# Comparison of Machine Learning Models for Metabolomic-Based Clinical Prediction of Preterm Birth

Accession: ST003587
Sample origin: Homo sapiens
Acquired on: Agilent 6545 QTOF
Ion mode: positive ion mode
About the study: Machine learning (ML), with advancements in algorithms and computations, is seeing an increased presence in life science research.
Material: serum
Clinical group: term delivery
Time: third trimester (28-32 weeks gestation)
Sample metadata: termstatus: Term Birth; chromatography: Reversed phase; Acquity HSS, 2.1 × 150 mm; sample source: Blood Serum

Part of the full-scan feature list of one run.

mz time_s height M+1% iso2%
695.453 529 3.1e3 - -
335.145 529 2.0e3 - -
283.129 529 2.1e3 18 -
739.479 529 1.6e3 - -
453.244 530 3.0e3 23 -
690.497 530 1.2e3 38 -
331.140 530 1.0e3 - -
163.585 530 2.4e3 17 -
431.261 530 1.5e3 - -
777.393 530 2.7e3 32 -
172.169 531 1.9e3 - -
404.218 531 1.7e3 35 -
181.075 531 1.1e3 - -
823.376 531 9.9e2 55 -
453.172 531 9.8e2 - -
696.456 531 9.6e2 - -
299.221 531 9.0e2 - -
339.213 531 5.9e3 16 -
160.562 531 2.0e3 17 -
233.586 531 1.5e3 30 -
254.100 531 1.1e3 32 -
651.427 532 4.8e3 - -
646.471 533 1.8e3 35 -
453.207 533 1.2e3 30 -
652.430 534 1.4e3 - -
449.213 535 6.6e3 20 -
602.445 535 2.3e3 - -
316.187 535 1.5e3 - -
296.161 535 1.6e3 - -
319.188 535 1.4e3 - -
359.218 536 2.9e3 21 -
423.197 536 2.6e3 23 -
267.156 536 2.1e3 - -
247.166 536 2.0e3 - -
335.181 536 1.5e3 27 -
251.197 536 1.0e3 - -
501.176 536 1.0e3 - -
607.401 536 6.1e3 26 -
285.106 536 2.5e3 16 -
483.254 536 1.2e3 26 -
539.855 536 1.1e3 54 -
289.137 536 3.6e3 16 -
569.327 536 3.3e3 31 -
226.950 536 2.1e3 - -
327.192 536 1.8e3 21 -
411.203 537 4.0e3 20 -
278.208 537 3.6e3 15 -
353.132 537 2.4e3 18 -
271.086 537 1.8e3 - -
238.110 537 1.7e3 - -
297.109 537 1.7e3 - -
244.128 537 1.3e3 - -
90.976 537 1.3e3 - -
519.252 537 1.1e3 27 -
644.401 537 9.8e2 32 -
299.080 537 2.8e3 17 -
353.192 537 1.6e3 - -
197.084 537 1.5e3 - -
492.313 537 1.4e3 - -
203.102 537 1.2e3 - -
447.195 537 1.8e3 - -
517.842 537 1.5e3 - -
357.202 538 1.2e3 23 -
297.145 538 4.5e3 14 -
420.258 538 3.9e3 22 -
465.208 538 1.7e3 26 -
319.150 538 9.3e2 - -
209.189 538 3.4e3 17 -
235.166 538 1.6e3 - -
191.179 538 1.6e3 - -
518.325 539 2.6e3 26 63
286.309 539 9.3e2 - -
540.304 539 1.3e3 45 -
498.809 539 1.2e3 - -
107.085 539 1.0e3 - -
281.137 539 2.3e3 - -
274.179 539 1.5e3 22 -
119.085 540 6.2e3 10 -
846.440 540 2.7e3 48 12
135.080 540 1.8e3 - -
495.830 540 1.8e3 24 -
234.148 540 2.1e3 - -
247.596 540 1.1e3 - -
867.370 540 9.0e2 57 -
285.203 540 1.7e3 - -
91.054 540 1.6e3 - -
474.259 540 9.7e2 35 -
363.176 540 9.1e2 - -
460.268 541 6.5e3 25 -
227.082 541 2.7e3 29 -
104.106 541 9.3e2 - -
469.239 541 1.3e3 30 -
295.189 541 1.2e3 - -
622.387 541 1.2e3 29 -
496.331 541 9.8e2 - -
600.876 541 8.9e2 - -
805.411 542 4.3e3 42 16
393.220 542 1.6e3 20 -
498.307 542 2.2e3 - -
186.185 542 3.1e3 13 -
558.419 542 2.7e3 - -
569.328 542 2.3e3 30 -
369.226 542 2.0e3 - -
542.331 543 1.5e3 - -
600.375 543 1.3e3 28 -
597.897 543 8.8e2 72 -
310.234 543 1.7e3 - -
239.161 543 1.3e3 - -
359.218 544 1.6e3 23 -
212.200 544 3.0e3 16 -
476.293 544 3.1e3 51 -
474.318 544 1.2e3 - -
578.362 544 1.2e3 - -
128.951 545 2.3e3 - -
121.089 545 1.1e3 - -
224.143 545 1.0e3 - -
454.783 545 1.7e3 - -
198.185 545 1.3e3 - -
575.884 545 8.9e2 - -
473.816 546 2.4e3 - -
219.137 546 8.9e2 - -
279.192 546 2.5e3 17 -
269.077 546 1.2e3 - -
556.349 546 1.2e3 66 -
238.170 546 9.3e2 - -
514.393 547 2.9e3 26 -
409.182 547 1.9e3 - -
190.159 547 5.6e3 15 -
454.281 547 3.4e3 17 -
274.179 548 4.1e3 18 -
451.803 548 2.7e3 - -
335.218 548 1.3e3 28 -
307.223 548 2.6e3 21 -
276.194 548 1.2e3 - -
278.638 549 4.7e3 30 -
516.304 549 3.0e3 27 -
266.639 549 2.0e3 28 -
301.165 549 1.2e3 - -
497.270 549 1.8e3 25 -
406.242 549 1.6e3 - -
337.161 550 1.3e3 18 -
429.790 550 2.7e3 - -
303.192 550 1.6e3 22 -
452.305 550 1.2e3 - -
432.268 551 4.2e3 42 -
425.213 551 2.5e3 21 -
275.161 551 8.8e2 - -
335.158 551 3.3e3 23 -
564.304 552 4.0e3 26 -
290.638 552 2.2e3 37 -
430.292 552 1.4e3 32 -
615.380 552 1.2e3 61 -
470.367 552 2.3e3 25 -
495.189 553 1.9e3 24 -
534.335 553 1.1e3 - -
445.278 553 5.2e3 28 5
332.278 553 3.8e3 19 -
512.216 553 1.6e3 26 -
408.279 553 1.1e3 - -
483.225 553 1.1e3 33 -
242.117 553 3.8e3 27 -
191.179 553 3.1e3 19 -
462.304 553 2.9e3 23 -
427.267 553 2.5e3 23 -
235.166 553 1.8e3 - -
797.521 553 1.6e3 - -
612.902 553 9.9e2 - -
135.116 554 1.3e3 - -
489.242 554 1.1e3 - -
319.187 554 9.2e2 - -
293.208 554 3.3e3 18 -
407.777 554 2.8e3 - -
792.565 554 9.9e2 - -
590.889 555 1.4e3 - -
115.963 555 1.1e3 - -
593.869 555 9.9e2 49 -
410.255 555 4.8e3 33 -
511.286 555 3.6e3 22 -
567.276 555 9.7e2 31 -
311.218 556 4.3e3 17 -
452.275 556 2.0e3 - -
388.744 556 1.4e3 - -
434.273 556 1.1e3 26 -
593.367 556 1.7e3 - -
385.764 556 1.1e3 - -
227.200 557 5.1e3 16 -
186.185 557 5.0e3 14 -
244.226 557 1.2e3 - -
314.340 557 1.1e3 - -
571.354 557 2.2e3 29 -
569.378 557 1.1e3 - -
310.200 557 3.1e3 - -
265.178 557 9.4e2 - -
381.259 558 3.7e3 21 -
753.495 558 3.3e3 34 -
305.207 558 2.2e3 21 -
568.876 558 1.9e3 - -
313.200 558 1.3e3 - -
351.155 558 1.1e3 - -
279.098 558 3.8e3 15 -
748.539 558 1.6e3 - -
571.856 558 1.2e3 - -
388.242 559 3.7e3 15 -
295.189 559 2.7e3 20 -
330.226 559 1.6e3 - -
275.625 560 1.7e3 45 -
274.122 560 9.7e2 - -
431.296 560 6.2e3 22 -
104.106 560 1.9e3 - -
578.274 560 1.3e3 28 -
584.291 560 1.2e3 35 -
549.341 560 3.0e3 57 -
418.242 560 1.3e3 29 -
513.296 560 1.1e3 57 -
426.340 560 1.0e3 - -
274.624 561 1.3e3 40 -
546.863 561 2.2e3 27 -
482.322 561 1.3e3 - -
547.365 562 1.4e3 - -
709.469 562 5.9e3 - -
331.150 562 4.8e3 17 -
326.198 562 2.5e3 - -
704.513 563 2.1e3 - -
366.229 563 1.2e3 48 -
227.083 563 9.8e2 - -
629.396 563 8.8e2 36 -
415.210 563 6.7e3 22 5
511.286 563 3.4e3 - -
851.395 563 2.1e3 41 -
710.472 563 1.9e3 - -
357.277 563 1.8e3 29 -
524.850 564 3.2e3 56 -
453.166 564 2.7e3 28 11
527.830 564 1.9e3 - -
432.236 564 1.0e3 - -
353.228 564 1.6e3 - -
527.328 565 3.9e3 - -
274.179 565 1.5e3 - -
522.372 565 1.1e3 - -
439.228 566 3.8e3 23 -
483.254 566 2.0e3 27 -
439.264 566 1.3e3 31 -
298.200 566 2.9e3 19 -
186.185 566 1.8e3 - -
500.359 566 9.4e2 61 -
219.114 566 2.2e3 32 -
198.601 566 1.4e3 26 -
401.173 566 8.8e2 - -
502.837 567 3.9e3 20 -
660.487 567 2.6e3 39 -
329.207 567 1.9e3 28 -
161.096 567 1.3e3 - -
259.167 567 8.7e2 - -
505.817 567 2.4e3 40 -
91.007 567 1.3e3 - -
485.145 568 2.3e3 29 -
118.122 568 1.1e3 - -
69.994 568 4.7e3 - -
503.339 568 2.0e3 - -
500.273 568 1.1e3 30 -
258.623 568 9.2e2 - -
505.314 568 5.5e3 - -
478.292 568 3.7e3 24 9
281.173 568 2.1e3 18 -
367.207 568 1.6e3 22 -
184.985 568 1.4e3 - -
663.936 568 1.0e3 75 -
607.383 568 8.8e2 - -
337.161 569 1.6e3 - -
325.176 569 9.3e2 - -
483.303 569 6.1e3 41 -
481.326 569 2.1e3 - -
387.270 569 1.9e3 - -
337.103 570 2.6e3 23 -
333.166 570 9.9e2 - -
480.824 570 4.8e3 16 -
368.114 571 3.3e3 16 61
346.132 571 2.9e3 17 67
359.218 571 1.2e3 - -
317.171 571 2.5e3 17 -
332.138 571 1.2e3 - -
287.632 571 1.6e3 33 -
539.312 571 1.5e3 64 -
887.445 571 1.5e3 46 69
604.290 571 1.5e3 29 -
502.291 571 1.3e3 - -
617.463 571 1.0e3 - -
956.523 571 9.2e2 59 -
610.307 572 2.9e3 25 -
288.633 572 2.1e3 42 -
627.297 572 1.6e3 30 -
239.127 572 1.2e3 - -
287.130 572 1.0e3 - -
279.156 572 2.2e3 - -
641.923 572 1.5e3 68 -
644.401 572 1.5e3 64 -
104.106 572 1.1e3 - -
208.133 572 1.1e3 - -
289.630 572 9.5e2 - -
260.639 573 2.0e3 29 -
140.068 573 4.4e3 - -
590.319 573 1.7e3 33 -
622.890 573 1.5e3 - -
450.296 573 1.1e3 - -
616.461 574 2.9e3 - -
568.336 574 2.6e3 - -
351.214 574 8.9e2 - -
200.201 574 1.2e3 - -
357.277 574 4.7e3 23 -
291.646 574 3.9e3 33 -
622.418 574 2.8e3 - -
459.313 574 2.6e3 29 -
456.333 574 1.1e3 56 -
478.346 574 9.8e2 - -
899.588 574 8.9e2 46 -
461.791 575 2.9e3 34 -
622.389 575 2.3e3 32 -
620.412 575 1.4e3 - -
236.640 575 1.1e3 - -
458.811 575 4.9e3 - -
461.289 576 6.7e3 - -
619.910 576 2.2e3 - -
565.260 576 9.3e2 - -
70.991 576 1.8e3 - -
305.207 576 1.5e3 - -
365.191 577 1.2e3 25 -
168.578 577 1.6e3 - -
503.320 577 1.5e3 - -
347.181 577 1.0e3 - -
257.174 577 9.7e2 - -
189.091 577 8.9e2 - -
481.276 578 2.1e3 23 -
311.125 578 1.1e3 - -
282.623 578 9.8e2 43 -
485.309 578 3.8e3 26 9
547.283 578 2.7e3 - -
437.300 578 2.0e3 31 -
548.277 578 1.9e3 29 -
367.207 578 1.7e3 - -
600.877 578 1.7e3 50 -
313.096 578 1.6e3 - -
271.136 578 1.6e3 33 -
439.234 578 8.8e2 - -
522.254 578 8.8e2 43 -
258.623 579 5.0e3 28 -
448.289 579 3.0e3 24 -
335.218 579 1.4e3 22 -
420.257 579 1.1e3 - -
363.176 579 6.8e3 16 -
439.276 579 6.1e3 42 -
597.897 579 2.7e3 28 -
435.197 579 1.2e3 27 -
578.362 579 2.9e3 - -
600.375 579 2.8e3 31 -
436.798 580 4.2e3 - -
524.273 580 2.6e3 - -
428.285 580 8.8e2 59 -
572.435 580 2.9e3 29 -
598.399 580 1.8e3 - -
270.623 580 1.6e3 - -
850.607 580 1.0e3 - -
627.297 580 2.4e3 - -
972.575 580 1.0e3 - -
855.563 581 2.2e3 - -
835.979 581 1.3e3 75 -
619.255 581 1.2e3 - -
303.646 581 1.2e3 45 -
558.292 581 2.4e3 - -
288.633 582 6.8e3 40 -
287.632 582 4.5e3 29 -
548.298 582 4.0e3 58 -
604.290 582 3.2e3 23 -
281.643 582 9.9e2 33 -
833.472 582 9.1e2 62 -
563.813 582 9.0e2 - -
798.977 582 6.3e3 81 -
289.631 582 3.0e3 29 -
547.296 582 3.0e3 45 -
550.302 582 2.2e3 59 -
806.460 582 8.8e2 139 -
546.795 582 2.5e3 54 94
287.130 583 2.8e3 - -
271.658 583 1.1e3 41 -
832.970 583 1.0e3 - -
200.200 583 2.9e3 13 -
810.977 583 2.1e3 88 -
559.295 583 1.6e3 37 -
558.792 583 9.6e2 - -
564.304 583 9.4e2 37 -
551.311 584 5.9e3 56 -
300.632 584 1.5e3 - -
563.311 584 1.5e3 - -
607.399 584 1.2e3 35 -
813.986 584 3.6e3 83 -
811.537 584 3.3e3 36 10
255.192 584 2.5e3 17 -
563.374 584 1.6e3 29 -
560.296 584 1.5e3 54 -
825.985 584 1.2e3 77 -
578.864 584 1.7e3 45 -
